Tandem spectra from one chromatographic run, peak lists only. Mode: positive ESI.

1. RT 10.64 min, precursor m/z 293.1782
mass_to_charge=95.0866 i=10.4
mass_to_charge=107.0862 i=26.8
mass_to_charge=110.9772 i=16.4
mass_to_charge=125.0975 i=16.6
mass_to_charge=128.9838 i=21.5
mass_to_charge=150.9735 i=10.5
mass_to_charge=155.0014 i=12.5
mass_to_charge=177.1683 i=15.8
mass_to_charge=181.1543 i=15.2
mass_to_charge=222.0713 i=10.7
mass_to_charge=223.0970 i=14.1
mass_to_charge=237.1191 i=13.8
mass_to_charge=241.1192 i=10.5
mass_to_charge=293.1762 i=100.0

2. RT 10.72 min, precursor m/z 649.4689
mass_to_charge=277.1052 i=15.9
mass_to_charge=293.1786 i=19.3
mass_to_charge=311.1875 i=33.5
mass_to_charge=319.1727 i=16.2
mass_to_charge=321.2092 i=65.4
mass_to_charge=329.1986 i=22.2
mass_to_charge=339.2191 i=100.0
mass_to_charge=340.2233 i=25.0
mass_to_charge=343.1964 i=26.5
mass_to_charge=357.2238 i=29.2
mass_to_charge=395.2413 i=28.1
mass_to_charge=396.2571 i=16.1
mass_to_charge=647.4297 i=19.9
mass_to_charge=649.4653 i=15.9

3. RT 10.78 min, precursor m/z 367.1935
mass_to_charge=104.9994 i=10.7
mass_to_charge=119.0847 i=7.1
mass_to_charge=123.1144 i=10.3
mass_to_charge=131.0037 i=8.4
mass_to_charge=139.0106 i=9.7
mass_to_charge=192.0426 i=7.8
mass_to_charge=214.0485 i=7.5
mass_to_charge=249.0767 i=11.2
mass_to_charge=281.1761 i=10.0
mass_to_charge=299.1891 i=10.6
mass_to_charge=311.1888 i=7.6
mass_to_charge=317.1957 i=17.1
mass_to_charge=339.2157 i=10.5
mass_to_charge=367.1941 i=100.0

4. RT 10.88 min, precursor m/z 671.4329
mass_to_charge=327.2166 i=2.1
mass_to_charge=343.1923 i=10.7
mass_to_charge=344.1978 i=3.3
mass_to_charge=351.2148 i=5.1
mass_to_charge=361.2047 i=2.0
mass_to_charge=367.1939 i=100.0
mass_to_charge=368.1964 i=29.3
mass_to_charge=369.1962 i=3.1
mass_to_charge=385.2002 i=2.7

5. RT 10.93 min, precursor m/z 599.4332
mass_to_charge=104.1062 i=3.6
mass_to_charge=146.9801 i=2.0
mass_to_charge=319.1938 i=82.5
mass_to_charge=320.1974 i=18.7
mass_to_charge=321.2005 i=2.8
mass_to_charge=321.2274 i=3.1
mass_to_charge=337.2049 i=100.0
mass_to_charge=338.2058 i=25.6
mass_to_charge=339.2043 i=3.1
mass_to_charge=355.2145 i=11.3
mass_to_charge=356.2197 i=2.2
mass_to_charge=543.3409 i=13.2
mass_to_charge=544.3384 i=2.7

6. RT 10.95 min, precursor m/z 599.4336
mass_to_charge=104.1078 i=2.1
mass_to_charge=146.9817 i=2.4
mass_to_charge=319.1936 i=67.7
mass_to_charge=320.1971 i=21.4
mass_to_charge=321.1989 i=2.3
mass_to_charge=321.2265 i=2.3
mass_to_charge=337.2045 i=100.0
mass_to_charge=338.2084 i=19.7
mass_to_charge=339.2088 i=2.6
mass_to_charge=355.2143 i=11.0
mass_to_charge=543.3425 i=9.7

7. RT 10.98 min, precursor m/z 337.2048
mass_to_charge=130.9987 i=25.8
mass_to_charge=153.9959 i=23.9
mass_to_charge=154.9989 i=32.5
mass_to_charge=165.0216 i=32.9
mass_to_charge=170.9974 i=46.0
mass_to_charge=174.9873 i=45.4
mass_to_charge=179.0064 i=30.2
mass_to_charge=185.0089 i=61.4
mass_to_charge=189.0048 i=39.6
mass_to_charge=199.0033 i=24.1
mass_to_charge=225.0409 i=28.5
mass_to_charge=319.1936 i=91.5
mass_to_charge=320.2015 i=26.4
mass_to_charge=337.2048 i=100.0

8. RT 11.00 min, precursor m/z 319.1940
mass_to_charge=51.0785 i=8.3
mass_to_charge=97.9688 i=10.6
mass_to_charge=110.9746 i=8.5
mass_to_charge=111.9854 i=10.0
mass_to_charge=137.0954 i=9.5
mass_to_charge=139.0082 i=8.1
mass_to_charge=161.1332 i=9.7
mass_to_charge=221.0848 i=15.5
mass_to_charge=239.0926 i=10.5
mass_to_charge=263.2384 i=7.4
mass_to_charge=279.1379 i=7.1
mass_to_charge=289.1803 i=7.8
mass_to_charge=317.1713 i=9.7
mass_to_charge=319.1941 i=100.0

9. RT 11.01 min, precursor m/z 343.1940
mass_to_charge=97.9662 i=6.9
mass_to_charge=143.0829 i=6.4
mass_to_charge=147.1171 i=8.5
mass_to_charge=189.0003 i=8.9
mass_to_charge=189.1606 i=6.7
mass_to_charge=208.1218 i=6.2
mass_to_charge=303.2154 i=8.6
mass_to_charge=319.1922 i=55.5
mass_to_charge=320.1935 i=15.0
mass_to_charge=321.2265 i=11.4
mass_to_charge=337.2014 i=100.0
mass_to_charge=338.2038 i=14.9
mass_to_charge=341.2048 i=10.7
mass_to_charge=343.1932 i=21.9

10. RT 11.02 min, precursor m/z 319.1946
mass_to_charge=97.9661 i=5.1
mass_to_charge=109.0315 i=7.9
mass_to_charge=119.0152 i=7.7
mass_to_charge=121.0333 i=5.6
mass_to_charge=137.0606 i=7.3
mass_to_charge=147.1202 i=5.2
mass_to_charge=171.0274 i=6.4
mass_to_charge=175.0828 i=6.9
mass_to_charge=195.0717 i=6.3
mass_to_charge=232.0636 i=5.1
mass_to_charge=239.0969 i=10.5
mass_to_charge=245.2207 i=5.4
mass_to_charge=261.1172 i=5.6
mass_to_charge=319.1936 i=100.0

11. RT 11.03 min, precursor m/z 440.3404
mass_to_charge=133.0985 i=5.3
mass_to_charge=161.1277 i=5.0
mass_to_charge=245.2255 i=9.0
mass_to_charge=307.2636 i=5.2
mass_to_charge=319.1935 i=72.8
mass_to_charge=320.1972 i=20.8
mass_to_charge=321.2056 i=6.4
mass_to_charge=323.1898 i=5.6
mass_to_charge=335.1858 i=5.7
mass_to_charge=337.2049 i=100.0
mass_to_charge=338.2061 i=18.4
mass_to_charge=339.2143 i=7.5
mass_to_charge=341.1977 i=8.6
mass_to_charge=355.2133 i=14.0

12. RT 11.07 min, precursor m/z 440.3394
mass_to_charge=112.9988 i=8.3
mass_to_charge=133.0988 i=10.0
mass_to_charge=147.1138 i=12.0
mass_to_charge=151.1486 i=7.3
mass_to_charge=155.0138 i=9.0
mass_to_charge=207.1752 i=8.9
mass_to_charge=223.1317 i=7.2
mass_to_charge=303.2129 i=12.8
mass_to_charge=319.1930 i=93.2
mass_to_charge=320.1966 i=15.0
mass_to_charge=321.1935 i=9.8
mass_to_charge=337.2055 i=100.0
mass_to_charge=338.2109 i=40.7
mass_to_charge=438.2354 i=7.6

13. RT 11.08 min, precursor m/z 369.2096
mass_to_charge=110.9714 i=10.6
mass_to_charge=121.1022 i=11.5
mass_to_charge=147.1150 i=10.7
mass_to_charge=164.0925 i=9.8
mass_to_charge=251.0907 i=8.6
mass_to_charge=278.1100 i=7.5
mass_to_charge=291.1379 i=8.1
mass_to_charge=299.1329 i=10.1
mass_to_charge=305.2156 i=9.0
mass_to_charge=306.9984 i=9.3
mass_to_charge=324.1940 i=10.2
mass_to_charge=339.2014 i=8.6
mass_to_charge=367.1972 i=22.9
mass_to_charge=369.2091 i=100.0

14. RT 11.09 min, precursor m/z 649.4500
mass_to_charge=319.1901 i=3.0
mass_to_charge=327.2229 i=3.9
mass_to_charge=343.1926 i=4.5
mass_to_charge=344.1984 i=3.7
mass_to_charge=353.2360 i=2.6
mass_to_charge=367.1942 i=24.9
mass_to_charge=368.1972 i=12.1
mass_to_charge=369.2094 i=100.0
mass_to_charge=370.2119 i=30.3
mass_to_charge=371.2155 i=4.6
mass_to_charge=371.2529 i=3.6
mass_to_charge=373.2073 i=2.6
mass_to_charge=385.1987 i=3.3
mass_to_charge=387.2183 i=6.8

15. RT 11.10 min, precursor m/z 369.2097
mass_to_charge=110.9758 i=14.6
mass_to_charge=159.1086 i=9.0
mass_to_charge=200.0695 i=8.8
mass_to_charge=211.0604 i=9.6
mass_to_charge=273.1208 i=15.0
mass_to_charge=277.1138 i=10.2
mass_to_charge=291.1231 i=7.6
mass_to_charge=319.1986 i=8.2
mass_to_charge=331.1758 i=8.0
mass_to_charge=337.2082 i=9.0
mass_to_charge=338.1992 i=10.5
mass_to_charge=343.2652 i=8.5
mass_to_charge=367.1902 i=12.3
mass_to_charge=369.2086 i=100.0

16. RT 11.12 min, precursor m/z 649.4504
mass_to_charge=133.1029 i=2.0
mass_to_charge=319.1953 i=3.0
mass_to_charge=343.1870 i=2.2
mass_to_charge=353.2289 i=3.7
mass_to_charge=367.1926 i=21.6
mass_to_charge=368.1987 i=8.1
mass_to_charge=369.2097 i=100.0
mass_to_charge=370.2129 i=26.2
mass_to_charge=371.2137 i=4.0
mass_to_charge=372.2332 i=2.5
mass_to_charge=387.2190 i=8.1

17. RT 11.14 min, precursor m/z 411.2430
mass_to_charge=108.0880 i=13.6
mass_to_charge=163.0175 i=23.2
mass_to_charge=174.9853 i=13.8
mass_to_charge=239.0798 i=13.8
mass_to_charge=319.1957 i=55.1
mass_to_charge=320.1984 i=26.0
mass_to_charge=337.2034 i=100.0
mass_to_charge=338.2088 i=28.9
mass_to_charge=339.2094 i=14.4
mass_to_charge=341.2357 i=18.7
mass_to_charge=343.2054 i=15.4
mass_to_charge=355.2142 i=18.5
mass_to_charge=367.1914 i=28.1
mass_to_charge=369.2164 i=27.4

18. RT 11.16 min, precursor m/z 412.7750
mass_to_charge=109.0688 i=14.9
mass_to_charge=163.0198 i=14.9
mass_to_charge=233.0984 i=16.5
mass_to_charge=319.1932 i=74.1
mass_to_charge=320.1971 i=28.1
mass_to_charge=326.2036 i=18.9
mass_to_charge=329.7177 i=15.8
mass_to_charge=337.2046 i=100.0
mass_to_charge=338.1975 i=32.5
mass_to_charge=343.2081 i=17.8
mass_to_charge=355.2126 i=33.6
mass_to_charge=367.1918 i=39.6
mass_to_charge=369.2072 i=77.3
mass_to_charge=370.2162 i=30.5

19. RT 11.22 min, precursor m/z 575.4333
mass_to_charge=239.2340 i=8.1
mass_to_charge=295.1912 i=15.1
mass_to_charge=297.2350 i=11.5
mass_to_charge=313.2090 i=16.9
mass_to_charge=317.1814 i=7.1
mass_to_charge=319.1936 i=59.8
mass_to_charge=320.1952 i=8.9
mass_to_charge=321.2210 i=14.1
mass_to_charge=331.2177 i=7.4
mass_to_charge=337.2036 i=100.0
mass_to_charge=338.2059 i=17.0
mass_to_charge=355.2173 i=13.7
mass_to_charge=365.2338 i=7.1
mass_to_charge=447.2911 i=9.0

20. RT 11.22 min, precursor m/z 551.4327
mass_to_charge=173.0220 i=12.5
mass_to_charge=257.2465 i=15.4
mass_to_charge=258.2437 i=9.9
mass_to_charge=275.2605 i=10.9
mass_to_charge=295.1935 i=92.7
mass_to_charge=296.2011 i=11.6
mass_to_charge=313.2039 i=100.0
mass_to_charge=314.2073 i=13.7
mass_to_charge=319.1898 i=11.4
mass_to_charge=331.2155 i=48.8
mass_to_charge=339.2172 i=8.8
mass_to_charge=478.3240 i=9.7
mass_to_charge=483.2974 i=11.0
mass_to_charge=506.3598 i=8.9

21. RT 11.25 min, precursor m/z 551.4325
mass_to_charge=257.2450 i=17.7
mass_to_charge=258.2521 i=12.6
mass_to_charge=275.2552 i=10.4
mass_to_charge=276.7206 i=12.1
mass_to_charge=295.1940 i=60.4
mass_to_charge=296.1998 i=23.3
mass_to_charge=313.2031 i=100.0
mass_to_charge=314.2068 i=12.3
mass_to_charge=331.2134 i=89.5
mass_to_charge=332.2241 i=11.3
mass_to_charge=343.1957 i=9.6
mass_to_charge=344.1843 i=9.7
mass_to_charge=350.2307 i=10.5
mass_to_charge=506.3695 i=10.3

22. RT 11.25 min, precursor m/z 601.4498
mass_to_charge=104.1075 i=7.6
mass_to_charge=301.2103 i=6.2
mass_to_charge=302.2083 i=6.9
mass_to_charge=303.2148 i=4.1
mass_to_charge=321.2311 i=4.1
mass_to_charge=325.2084 i=9.6
mass_to_charge=337.2025 i=7.4
mass_to_charge=343.1906 i=15.2
mass_to_charge=344.2009 i=6.1
mass_to_charge=345.2091 i=100.0
mass_to_charge=346.2127 i=25.8
mass_to_charge=363.2201 i=48.5
mass_to_charge=364.2229 i=8.1
mass_to_charge=543.3405 i=7.4

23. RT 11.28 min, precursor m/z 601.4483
mass_to_charge=301.2110 i=7.3
mass_to_charge=325.2114 i=6.5
mass_to_charge=337.2021 i=6.6
mass_to_charge=339.2374 i=2.7
mass_to_charge=343.1925 i=14.5
mass_to_charge=344.1953 i=2.7
mass_to_charge=345.2083 i=100.0
mass_to_charge=346.2105 i=23.6
mass_to_charge=347.2156 i=3.4
mass_to_charge=361.2025 i=3.9
mass_to_charge=363.2182 i=45.6
mass_to_charge=364.2219 i=9.8
mass_to_charge=543.3395 i=6.9
mass_to_charge=545.3336 i=3.3

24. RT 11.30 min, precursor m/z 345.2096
mass_to_charge=110.9724 i=13.1
mass_to_charge=115.0025 i=12.4
mass_to_charge=131.0011 i=12.9
mass_to_charge=146.0912 i=14.1
mass_to_charge=166.1358 i=13.3
mass_to_charge=195.0650 i=13.3
mass_to_charge=253.1155 i=17.4
mass_to_charge=255.0919 i=12.5
mass_to_charge=270.9969 i=13.7
mass_to_charge=304.2139 i=13.3
mass_to_charge=313.2039 i=13.1
mass_to_charge=321.2303 i=13.7
mass_to_charge=331.2156 i=17.6
mass_to_charge=345.2096 i=100.0

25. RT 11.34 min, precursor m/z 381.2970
mass_to_charge=215.0981 i=9.4
mass_to_charge=219.0991 i=9.5
mass_to_charge=271.1635 i=15.2
mass_to_charge=295.1928 i=100.0
mass_to_charge=296.1962 i=13.4
mass_to_charge=297.1981 i=10.4
mass_to_charge=297.2275 i=10.7
mass_to_charge=313.2038 i=99.3
mass_to_charge=314.2093 i=24.4
mass_to_charge=331.2141 i=88.7
mass_to_charge=332.2135 i=19.0
mass_to_charge=334.2437 i=13.9
mass_to_charge=360.2491 i=38.4
mass_to_charge=381.2967 i=22.5

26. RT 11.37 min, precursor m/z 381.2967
mass_to_charge=201.0967 i=8.0
mass_to_charge=279.2087 i=9.8
mass_to_charge=295.1939 i=100.0
mass_to_charge=297.2314 i=17.7
mass_to_charge=313.2050 i=73.1
mass_to_charge=314.2097 i=18.4
mass_to_charge=323.2367 i=8.5
mass_to_charge=331.2157 i=81.0
mass_to_charge=332.2184 i=10.8
mass_to_charge=333.2270 i=17.9
mass_to_charge=337.2094 i=15.7
mass_to_charge=349.2224 i=8.1
mass_to_charge=360.2456 i=30.8
mass_to_charge=381.2982 i=10.4

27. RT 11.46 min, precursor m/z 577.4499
mass_to_charge=181.1599 i=10.2
mass_to_charge=313.2039 i=12.3
mass_to_charge=319.1936 i=50.5
mass_to_charge=321.2094 i=47.2
mass_to_charge=337.2009 i=16.1
mass_to_charge=339.2214 i=100.0
mass_to_charge=340.2258 i=21.8
mass_to_charge=341.2127 i=16.9
mass_to_charge=343.1976 i=10.6
mass_to_charge=357.2296 i=32.6
mass_to_charge=358.2298 i=14.5
mass_to_charge=397.3801 i=12.0
mass_to_charge=506.3516 i=14.2
mass_to_charge=528.3592 i=9.7

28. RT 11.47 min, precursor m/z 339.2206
mass_to_charge=131.0012 i=13.7
mass_to_charge=147.1154 i=12.2
mass_to_charge=153.0201 i=12.8
mass_to_charge=171.0011 i=8.2
mass_to_charge=174.9921 i=15.0
mass_to_charge=179.1192 i=8.5
mass_to_charge=184.9864 i=17.7
mass_to_charge=189.0183 i=10.6
mass_to_charge=313.2019 i=18.9
mass_to_charge=321.2079 i=39.1
mass_to_charge=322.2000 i=19.5
mass_to_charge=331.2200 i=10.9
mass_to_charge=337.1998 i=18.7
mass_to_charge=339.2167 i=100.0

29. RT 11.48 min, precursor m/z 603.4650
mass_to_charge=319.1931 i=5.8
mass_to_charge=321.2094 i=71.6
mass_to_charge=322.2126 i=12.9
mass_to_charge=323.2179 i=2.6
mass_to_charge=337.2044 i=7.4
mass_to_charge=338.2070 i=3.2
mass_to_charge=339.2203 i=100.0
mass_to_charge=340.2234 i=24.8
mass_to_charge=341.2233 i=3.5
mass_to_charge=357.2300 i=27.8
mass_to_charge=358.2344 i=4.7
mass_to_charge=359.2356 i=2.0

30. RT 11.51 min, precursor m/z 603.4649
mass_to_charge=319.1955 i=3.7
mass_to_charge=321.2095 i=64.5
mass_to_charge=322.2126 i=14.7
mass_to_charge=323.2151 i=2.3
mass_to_charge=325.2094 i=3.3
mass_to_charge=337.2036 i=8.5
mass_to_charge=338.2048 i=2.1
mass_to_charge=339.2200 i=100.0
mass_to_charge=340.2224 i=22.4
mass_to_charge=341.2226 i=5.5
mass_to_charge=357.2299 i=24.9
mass_to_charge=358.2349 i=8.7

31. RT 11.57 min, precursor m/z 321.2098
mass_to_charge=95.0834 i=15.8
mass_to_charge=107.0882 i=18.5
mass_to_charge=109.0990 i=15.8
mass_to_charge=111.1226 i=12.3
mass_to_charge=121.1020 i=14.9
mass_to_charge=125.0933 i=14.3
mass_to_charge=135.1183 i=23.9
mass_to_charge=153.1261 i=15.6
mass_to_charge=181.0500 i=16.6
mass_to_charge=191.1826 i=21.1
mass_to_charge=247.2379 i=21.4
mass_to_charge=265.2516 i=13.2
mass_to_charge=301.1672 i=13.3
mass_to_charge=321.2099 i=100.0

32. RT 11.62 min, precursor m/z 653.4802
mass_to_charge=95.0861 i=2.7
mass_to_charge=149.1402 i=2.5
mass_to_charge=193.1904 i=2.8
mass_to_charge=264.2865 i=2.4
mass_to_charge=275.0878 i=2.5
mass_to_charge=362.7409 i=2.5
mass_to_charge=370.2068 i=2.9
mass_to_charge=371.2246 i=100.0
mass_to_charge=372.2271 i=31.1
mass_to_charge=373.2374 i=4.8
mass_to_charge=387.2177 i=5.3
mass_to_charge=389.2342 i=30.2
mass_to_charge=390.2432 i=13.4
mass_to_charge=393.2277 i=3.3

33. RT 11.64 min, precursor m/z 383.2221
mass_to_charge=145.0945 i=23.6
mass_to_charge=169.0357 i=23.4
mass_to_charge=172.9912 i=60.2
mass_to_charge=185.0146 i=25.4
mass_to_charge=187.0071 i=24.1
mass_to_charge=187.0379 i=28.4
mass_to_charge=189.0060 i=27.2
mass_to_charge=199.0011 i=25.0
mass_to_charge=201.0229 i=42.6
mass_to_charge=321.2087 i=23.9
mass_to_charge=331.2145 i=27.5
mass_to_charge=340.2222 i=23.2
mass_to_charge=357.2335 i=25.2
mass_to_charge=383.2192 i=100.0

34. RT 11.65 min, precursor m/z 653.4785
mass_to_charge=142.9355 i=5.2
mass_to_charge=168.0704 i=4.7
mass_to_charge=329.2362 i=5.2
mass_to_charge=339.2268 i=6.2
mass_to_charge=355.2432 i=5.0
mass_to_charge=369.2137 i=4.4
mass_to_charge=371.2228 i=100.0
mass_to_charge=371.8837 i=5.3
mass_to_charge=372.2231 i=27.8
mass_to_charge=375.2081 i=4.7
mass_to_charge=380.2576 i=5.0
mass_to_charge=386.2079 i=4.6
mass_to_charge=389.2316 i=29.8
mass_to_charge=390.2434 i=14.3

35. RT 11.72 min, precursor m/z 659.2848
mass_to_charge=155.0108 i=6.9
mass_to_charge=229.9975 i=7.8
mass_to_charge=238.0678 i=8.2
mass_to_charge=305.2387 i=7.6
mass_to_charge=321.2133 i=8.4
mass_to_charge=339.2221 i=12.8
mass_to_charge=340.1823 i=7.0
mass_to_charge=353.2422 i=12.6
mass_to_charge=365.2354 i=10.3
mass_to_charge=365.9057 i=8.9
mass_to_charge=366.2499 i=7.8
mass_to_charge=377.2403 i=9.1
mass_to_charge=577.2076 i=7.7
mass_to_charge=659.2829 i=100.0

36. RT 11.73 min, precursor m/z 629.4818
mass_to_charge=136.9220 i=26.7
mass_to_charge=154.9304 i=37.1
mass_to_charge=195.9583 i=29.4
mass_to_charge=339.2254 i=32.2
mass_to_charge=341.2508 i=28.4
mass_to_charge=345.2098 i=42.2
mass_to_charge=347.2240 i=75.8
mass_to_charge=348.2325 i=32.4
mass_to_charge=365.2355 i=100.0
mass_to_charge=366.2373 i=47.1
mass_to_charge=523.2706 i=36.8
mass_to_charge=541.2778 i=27.5
mass_to_charge=571.3760 i=52.8
mass_to_charge=572.3793 i=19.1

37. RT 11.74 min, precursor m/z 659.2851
mass_to_charge=187.0330 i=5.0
mass_to_charge=204.0869 i=5.4
mass_to_charge=327.3014 i=6.5
mass_to_charge=336.1768 i=8.7
mass_to_charge=337.2725 i=6.3
mass_to_charge=347.2280 i=5.5
mass_to_charge=351.2200 i=8.0
mass_to_charge=353.2436 i=7.6
mass_to_charge=377.2442 i=12.5
mass_to_charge=457.1246 i=5.0
mass_to_charge=583.2642 i=5.2
mass_to_charge=610.6663 i=5.4
mass_to_charge=632.0172 i=6.3
mass_to_charge=659.2864 i=100.0

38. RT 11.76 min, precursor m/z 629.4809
mass_to_charge=136.9203 i=27.0
mass_to_charge=177.9495 i=16.8
mass_to_charge=327.2267 i=14.4
mass_to_charge=339.2216 i=18.3
mass_to_charge=345.2039 i=17.7
mass_to_charge=347.2248 i=100.0
mass_to_charge=365.2361 i=70.1
mass_to_charge=366.2350 i=30.1
mass_to_charge=505.2695 i=19.3
mass_to_charge=506.2660 i=16.2
mass_to_charge=523.2729 i=29.9
mass_to_charge=524.2715 i=15.4
mass_to_charge=541.2774 i=17.5
mass_to_charge=571.3782 i=16.0

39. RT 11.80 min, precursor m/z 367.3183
mass_to_charge=121.1023 i=18.2
mass_to_charge=140.9935 i=17.5
mass_to_charge=152.9970 i=17.9
mass_to_charge=157.0094 i=17.0
mass_to_charge=160.1183 i=14.8
mass_to_charge=161.1300 i=23.9
mass_to_charge=187.0044 i=17.5
mass_to_charge=199.0406 i=16.1
mass_to_charge=321.2111 i=44.5
mass_to_charge=339.2212 i=100.0
mass_to_charge=347.2285 i=15.9
mass_to_charge=353.2821 i=14.4
mass_to_charge=357.2298 i=14.6
mass_to_charge=367.3181 i=24.3

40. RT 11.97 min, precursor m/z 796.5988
mass_to_charge=104.1050 i=8.1
mass_to_charge=184.0736 i=100.0
mass_to_charge=185.0713 i=7.7
mass_to_charge=264.9276 i=7.2
mass_to_charge=343.3130 i=7.1
mass_to_charge=371.2277 i=8.1
mass_to_charge=413.2740 i=8.7
mass_to_charge=524.3543 i=9.9
mass_to_charge=566.5795 i=8.5
mass_to_charge=613.4720 i=7.6
mass_to_charge=644.1171 i=7.1
mass_to_charge=738.3461 i=8.2
mass_to_charge=750.5258 i=11.1
mass_to_charge=794.5699 i=10.7

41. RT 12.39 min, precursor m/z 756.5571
mass_to_charge=125.0002 i=2.6
mass_to_charge=146.9778 i=2.5
mass_to_charge=169.1922 i=2.5
mass_to_charge=184.0734 i=100.0
mass_to_charge=185.0780 i=6.4
mass_to_charge=395.7708 i=2.2
mass_to_charge=613.5536 i=2.2
mass_to_charge=615.5797 i=3.2
mass_to_charge=617.5909 i=2.3
mass_to_charge=754.5745 i=2.7
mass_to_charge=756.5584 i=60.2

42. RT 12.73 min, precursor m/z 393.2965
mass_to_charge=104.1050 i=16.8
mass_to_charge=131.0832 i=15.2
mass_to_charge=149.0222 i=23.8
mass_to_charge=162.9434 i=24.1
mass_to_charge=180.9595 i=24.3
mass_to_charge=184.0696 i=19.4
mass_to_charge=196.9709 i=14.0
mass_to_charge=239.1383 i=17.3
mass_to_charge=248.1594 i=18.5
mass_to_charge=262.1427 i=14.0
mass_to_charge=264.2642 i=22.2
mass_to_charge=371.2682 i=14.7
mass_to_charge=372.2662 i=22.9
mass_to_charge=393.2984 i=100.0

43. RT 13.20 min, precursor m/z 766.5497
mass_to_charge=146.9823 i=2.6
mass_to_charge=164.0090 i=2.1
mass_to_charge=184.0730 i=100.0
mass_to_charge=185.0778 i=7.4
mass_to_charge=239.2375 i=2.4
mass_to_charge=339.2886 i=2.4
mass_to_charge=583.4648 i=3.6
mass_to_charge=623.5013 i=12.7
mass_to_charge=624.5068 i=6.6
mass_to_charge=625.5135 i=12.5
mass_to_charge=626.5207 i=5.1
mass_to_charge=707.4515 i=4.0
mass_to_charge=727.4641 i=2.6
mass_to_charge=764.5632 i=2.4

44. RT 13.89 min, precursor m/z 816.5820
mass_to_charge=146.9805 i=6.4
mass_to_charge=184.0729 i=100.0
mass_to_charge=185.0755 i=11.3
mass_to_charge=282.2729 i=5.0
mass_to_charge=611.5288 i=3.9
mass_to_charge=612.5366 i=3.7
mass_to_charge=656.6102 i=4.1
mass_to_charge=747.4982 i=3.8
mass_to_charge=757.5082 i=12.6
mass_to_charge=758.5265 i=4.0
mass_to_charge=759.5270 i=3.6
mass_to_charge=773.5311 i=3.0
mass_to_charge=812.6025 i=3.2
mass_to_charge=816.5745 i=6.8

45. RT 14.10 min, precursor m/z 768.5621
mass_to_charge=95.0881 i=16.5
mass_to_charge=125.0019 i=19.8
mass_to_charge=137.1281 i=19.2
mass_to_charge=164.0068 i=22.2
mass_to_charge=184.0726 i=100.0
mass_to_charge=341.2997 i=14.7
mass_to_charge=395.3079 i=18.3
mass_to_charge=497.5181 i=16.1
mass_to_charge=627.5317 i=40.5
mass_to_charge=628.5371 i=15.3
mass_to_charge=628.5511 i=26.0
mass_to_charge=629.5483 i=16.7
mass_to_charge=765.4970 i=15.5
mass_to_charge=766.5684 i=26.2

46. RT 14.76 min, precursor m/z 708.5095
mass_to_charge=439.2031 i=19.6
mass_to_charge=440.2009 i=7.6
mass_to_charge=495.2624 i=94.7
mass_to_charge=496.2692 i=34.0
mass_to_charge=497.2766 i=7.5
mass_to_charge=551.3265 i=100.0
mass_to_charge=552.3286 i=44.6
mass_to_charge=553.3386 i=7.4
mass_to_charge=607.3889 i=95.5
mass_to_charge=608.3914 i=50.6
mass_to_charge=609.3978 i=9.6
mass_to_charge=663.4493 i=74.1
mass_to_charge=664.4549 i=42.1
mass_to_charge=665.4605 i=13.0

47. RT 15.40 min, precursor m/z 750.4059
mass_to_charge=175.1070 i=4.1
mass_to_charge=226.9448 i=3.5
mass_to_charge=448.0356 i=3.4
mass_to_charge=511.8804 i=3.5
mass_to_charge=525.8383 i=4.0
mass_to_charge=571.0765 i=3.7
mass_to_charge=693.3412 i=6.3
mass_to_charge=693.4483 i=3.2
mass_to_charge=709.3812 i=100.0
mass_to_charge=710.3849 i=40.7
mass_to_charge=711.0208 i=3.4
mass_to_charge=711.3824 i=52.4
mass_to_charge=712.3816 i=19.9
mass_to_charge=731.7551 i=3.9

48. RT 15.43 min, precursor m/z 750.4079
mass_to_charge=117.9651 i=3.3
mass_to_charge=158.9663 i=3.1
mass_to_charge=195.9342 i=3.4
mass_to_charge=377.0579 i=4.0
mass_to_charge=496.8149 i=3.5
mass_to_charge=583.4043 i=3.4
mass_to_charge=695.5054 i=3.0
mass_to_charge=709.3836 i=100.0
mass_to_charge=709.4945 i=3.9
mass_to_charge=709.9596 i=3.2
mass_to_charge=710.3829 i=44.8
mass_to_charge=711.3803 i=38.6
mass_to_charge=712.3858 i=11.3
mass_to_charge=713.3972 i=5.7

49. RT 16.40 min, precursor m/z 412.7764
mass_to_charge=124.9982 i=23.9
mass_to_charge=163.0146 i=44.5
mass_to_charge=184.0725 i=17.6
mass_to_charge=319.1937 i=100.0
mass_to_charge=320.1931 i=31.3
mass_to_charge=321.2108 i=12.4
mass_to_charge=323.2282 i=13.6
mass_to_charge=337.2019 i=85.6
mass_to_charge=338.2103 i=36.7
mass_to_charge=339.2182 i=22.1
mass_to_charge=341.2346 i=15.6
mass_to_charge=343.1902 i=14.6
mass_to_charge=345.2136 i=11.7
mass_to_charge=355.2077 i=11.6

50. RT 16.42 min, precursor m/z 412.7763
mass_to_charge=166.0650 i=11.6
mass_to_charge=286.8403 i=10.5
mass_to_charge=295.1955 i=15.2
mass_to_charge=319.1929 i=80.8
mass_to_charge=320.1985 i=24.2
mass_to_charge=321.2167 i=10.1
mass_to_charge=337.2031 i=100.0
mass_to_charge=339.2124 i=20.3
mass_to_charge=341.2330 i=23.1
mass_to_charge=342.2398 i=12.0
mass_to_charge=343.1913 i=18.8
mass_to_charge=345.2100 i=20.9
mass_to_charge=347.2319 i=12.4
mass_to_charge=365.2451 i=10.2

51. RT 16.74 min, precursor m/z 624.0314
mass_to_charge=289.9443 i=2.1
mass_to_charge=331.9524 i=2.2
mass_to_charge=393.9698 i=2.3
mass_to_charge=413.9754 i=2.4
mass_to_charge=455.9862 i=4.0
mass_to_charge=475.9929 i=3.5
mass_to_charge=477.9922 i=4.9
mass_to_charge=540.0068 i=12.7
mass_to_charge=558.0168 i=5.9
mass_to_charge=622.0291 i=100.0
mass_to_charge=624.0366 i=3.8

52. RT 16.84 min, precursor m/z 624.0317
mass_to_charge=331.9528 i=3.0
mass_to_charge=393.9700 i=2.6
mass_to_charge=413.9790 i=2.6
mass_to_charge=415.9720 i=2.4
mass_to_charge=455.9902 i=3.3
mass_to_charge=475.9944 i=2.7
mass_to_charge=477.9889 i=5.8
mass_to_charge=540.0051 i=12.6
mass_to_charge=541.0046 i=2.9
mass_to_charge=558.0167 i=4.3
mass_to_charge=622.0289 i=100.0
mass_to_charge=624.0326 i=3.2

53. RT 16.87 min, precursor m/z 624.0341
mass_to_charge=351.9613 i=2.4
mass_to_charge=393.9692 i=5.0
mass_to_charge=413.9767 i=2.2
mass_to_charge=415.9731 i=3.1
mass_to_charge=475.9891 i=5.7
mass_to_charge=477.9882 i=6.8
mass_to_charge=540.0049 i=13.8
mass_to_charge=541.0078 i=3.1
mass_to_charge=558.0162 i=4.0
mass_to_charge=622.0291 i=100.0
mass_to_charge=624.0338 i=3.4

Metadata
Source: Mus musculus
Acquired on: maXis
Preparation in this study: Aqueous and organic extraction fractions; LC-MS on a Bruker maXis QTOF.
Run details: extract: aqueous
Project: Mouse dataset
